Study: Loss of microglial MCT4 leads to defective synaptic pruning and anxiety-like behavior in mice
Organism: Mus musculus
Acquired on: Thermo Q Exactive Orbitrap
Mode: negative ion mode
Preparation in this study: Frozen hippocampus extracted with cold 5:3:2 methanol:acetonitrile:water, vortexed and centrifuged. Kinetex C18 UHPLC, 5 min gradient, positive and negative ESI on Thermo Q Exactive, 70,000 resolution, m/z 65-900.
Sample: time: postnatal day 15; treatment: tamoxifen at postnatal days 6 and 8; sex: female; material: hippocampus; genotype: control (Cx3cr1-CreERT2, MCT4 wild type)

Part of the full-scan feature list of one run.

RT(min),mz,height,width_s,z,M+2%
1.11,103.002,9.2e3,20,-,-
1.12,81.044,8.8e3,33,-,-
1.12,100.022,3.5e3,3,-,-
1.12,88.002,1.2e4,54,-,-
1.13,113.034,6.7e4,53,-,-
1.13,136.890,4.3e4,31,-,-
1.13,252.969,2.6e4,46,-,-
1.13,102.018,2.0e4,53,-,-
1.13,172.885,1.5e4,37,-,-
1.13,132.899,8.0e3,33,-,-
1.13,149.046,6.7e3,32,-,-
1.13,160.060,6.2e3,38,-,-
1.13,214.984,6.0e3,25,-,-
1.13,274.883,5.9e3,6,-,-
1.13,175.963,5.6e3,24,-,-
1.13,202.996,5.4e3,16,-,-
1.13,83.026,5.4e3,4,-,-
1.13,116.078,4.8e3,12,-,-
1.13,108.055,4.4e3,20,-,-
1.14,96.959,7.0e4,44,-,-
1.14,84.008,4.0e4,53,-,-
1.14,118.925,3.6e4,41,-,-
1.14,65.997,1.1e4,38,-,-
1.14,123.019,1.1e4,36,-,-
1.14,115.013,9.9e3,49,-,-
1.14,166.983,9.4e3,46,-,-
1.14,104.024,7.9e3,32,-,-
1.14,145.051,5.9e3,31,-,-
1.14,84.021,5.3e3,44,-,-
1.14,332.945,5.2e3,5,-,-
1.14,96.055,5.0e3,25,-,-
1.14,138.018,4.6e3,10,-,-
1.14,145.086,4.4e3,13,-,-
1.14,156.065,4.0e3,8,-,-
1.14,322.923,3.7e3,5,-,-
1.14,311.013,3.5e3,7,-,-
1.14,83.000,3.3e3,5,-,-
1.15,96.976,2.7e4,47,-,-
1.15,173.956,9.9e3,42,-,-
1.15,111.055,8.7e3,21,-,-
1.15,96.019,7.2e3,44,-,-
1.15,172.973,4.6e3,3,-,-
1.15,213.934,3.4e3,3,-,-
1.15,246.074,3.3e3,7,-,-
1.16,100.998,3.8e4,11,-,-
1.16,72.992,2.4e4,51,-,-
1.16,97.003,9.6e3,25,-,-
1.16,124.014,9.2e3,13,-,-
1.16,94.003,6.8e3,5,-,-
1.16,138.979,5.5e3,33,-,-
1.16,109.003,5.0e3,10,-,-
1.16,196.935,3.6e3,5,-,-
1.16,93.027,3.4e3,5,-,-
1.16,270.926,3.4e3,4,-,-
1.17,121.039,3.5e4,17,-,-
1.17,99.924,9.9e3,50,-,-
1.17,96.983,7.9e3,46,-,-
1.17,99.990,7.6e3,10,-,-
1.17,156.004,6.4e3,37,-,-
1.17,169.086,5.7e3,10,-,-
1.17,93.000,5.0e3,10,-,-
1.17,112.014,3.9e3,5,-,-
1.17,129.066,3.4e3,5,-,-
1.18,182.988,3.8e3,8,-,-
1.18,237.871,3.7e3,6,-,-
1.18,215.009,7.4e3,9,-,-
1.20,168.948,4.7e4,39,-,-
1.20,100.002,1.7e4,56,-,-
1.20,147.044,1.6e4,10,-,-
1.20,90.018,1.2e4,51,-,-
1.20,213.908,9.2e3,39,-,-
1.20,232.058,8.0e3,13,-,-
1.20,130.094,5.2e3,9,-,-
1.20,116.024,4.7e3,4,-,-
1.21,204.063,5.4e3,7,-,-
1.21,108.936,4.9e3,30,-,-
1.21,238.039,4.3e3,6,-,-
1.21,92.032,3.8e3,17,-,-
1.21,240.968,3.6e3,3,-,-
1.22,198.953,6.5e3,42,-,-
1.22,238.869,4.3e3,4,-,-
1.23,73.015,1.2e4,46,-,-
1.23,98.954,4.2e3,22,-,-
1.23,87.027,3.4e3,10,-,-
1.24,144.974,5.6e3,24,-,-
1.24,232.869,5.4e3,7,-,-
1.24,317.976,4.8e3,12,-,-
1.24,156.000,1.3e4,63,-,-
1.24,66.008,7.6e3,33,-,-
1.24,105.018,5.8e3,48,-,-
1.24,190.975,5.2e3,20,-,-
1.24,144.110,4.5e3,30,-,-
1.24,176.987,3.8e3,12,-,-
1.25,132.922,1.4e4,44,-,-
1.25,138.030,9.1e3,34,-,-
1.25,76.986,8.0e3,17,-,-
1.25,192.910,7.8e3,25,-,-
1.25,127.013,6.1e3,47,-,-
1.25,128.045,5.3e3,21,-,-
1.25,181.008,4.6e3,7,-,-
1.25,213.185,4.1e3,18,-,-
1.25,175.061,3.8e3,7,-,-
1.26,155.902,5.8e3,41,-,-
1.26,227.041,4.4e3,7,-,-
1.26,80.000,3.9e3,9,-,-
1.27,289.945,5.0e3,12,-,-
1.27,274.918,4.3e3,17,-,-
1.27,221.962,4.3e3,8,-,-
1.27,96.965,3.4e3,5,-,-
1.28,85.003,5.3e4,51,-,-
1.28,95.979,4.5e4,48,-,-
1.28,101.034,2.7e4,53,-,-
1.28,137.936,4.0e3,4,-,-
1.28,158.958,3.7e3,5,-,-
1.28,161.045,3.6e3,6,-,-
1.28,100.022,3.0e3,5,-,-
1.29,124.039,5.1e3,40,-,-
1.31,160.050,3.4e3,3,-,-
1.32,215.009,6.1e3,17,-,-
1.33,178.962,4.9e3,7,-,-
1.33,111.044,3.4e3,7,-,-
1.33,75.027,3.1e3,4,-,-
1.34,222.120,4.9e3,9,-,-
1.34,316.978,4.0e3,4,-,-
1.35,216.853,7.3e3,32,-,-
1.35,136.948,3.7e3,9,-,-
1.36,210.958,3.1e4,44,-,-
1.36,180.965,1.7e4,23,-,-
1.36,223.976,6.9e3,25,-,-
1.36,237.974,6.0e3,13,-,-
1.36,112.014,4.9e3,5,-,-
1.36,99.055,4.5e3,5,-,-
1.36,214.984,4.4e3,10,-,-
1.36,121.051,4.2e3,13,-,-
1.36,112.998,3.9e3,11,-,-
1.36,187.097,3.9e3,11,-,-
1.36,148.938,3.5e3,4,-,-
1.36,143.914,3.3e3,9,-,-
1.36,317.976,3.2e3,3,-,-
1.37,236.992,2.9e4,27,-,-
1.37,241.082,8.9e3,8,-,-
1.37,199.892,6.2e3,41,-,-
1.37,244.982,5.0e3,16,-,-
1.37,130.963,4.9e3,3,-,-
1.37,203.029,4.6e3,22,-,-
1.37,240.870,4.5e3,19,-,-
1.37,224.973,7.6e3,23,-,-
1.37,392.965,4.4e3,7,-,-
1.37,260.952,3.6e3,5,-,-
1.38,118.004,4.4e3,6,-,-
1.39,202.996,4.2e3,11,-,-
1.39,87.027,3.2e3,4,-,-
1.40,146.994,6.9e3,22,-,-
1.40,212.932,4.8e3,13,-,-
1.40,232.869,4.7e3,7,-,-
1.40,182.962,4.5e3,11,-,-
1.42,117.003,1.6e4,23,-,-
1.42,237.973,4.8e3,6,-,-
1.42,176.956,3.3e3,4,-,-
1.43,116.053,6.0e3,27,-,-
1.43,111.044,3.8e3,3,-,-
1.43,351.952,3.3e3,3,-,-
1.44,99.990,8.0e3,12,-,-
1.44,161.009,6.7e3,23,-,-
1.44,246.962,5.1e3,12,-,-
1.44,196.977,4.2e3,8,-,-
1.45,159.014,6.0e4,24,-,-
1.45,202.025,2.5e4,29,-,-
1.45,175.995,1.3e4,50,-,-
1.45,164.938,9.9e3,39,-,-
1.45,135.049,7.7e3,11,-,-
1.45,118.999,4.9e3,15,-,-
1.46,74.992,1.3e4,20,-,-
1.46,91.002,7.6e3,30,-,-
1.46,206.949,5.0e3,29,-,-
1.46,169.086,4.0e3,12,-,-
1.47,152.970,2.3e4,22,-,-
1.47,102.987,1.5e4,23,-,-
1.47,162.980,3.8e3,6,-,-
1.47,222.120,3.5e3,5,-,-
1.48,172.993,9.7e4,31,-,-
1.48,144.998,5.0e4,25,1,12
1.48,326.110,4.9e4,10,1,-
1.48,312.095,4.1e4,10,-,-
1.48,196.943,3.7e4,42,-,-
1.48,208.960,2.6e4,27,1,-
1.48,130.982,2.6e4,28,-,-
1.48,266.089,2.0e4,7,-,-
1.48,194.981,1.8e4,20,-,-
1.48,161.011,8.0e3,23,-,-
1.48,160.014,7.9e3,25,-,-
1.48,192.933,7.8e3,19,-,-
1.48,145.086,6.7e3,14,-,-
1.48,183.909,6.4e3,34,-,-
1.48,83.021,5.1e3,23,-,-
1.48,227.041,4.5e3,4,-,-
1.48,302.988,4.4e3,13,-,-
1.48,202.979,4.0e3,5,-,-
1.49,222.976,4.3e4,26,-,-
1.49,189.006,2.8e4,31,-,-
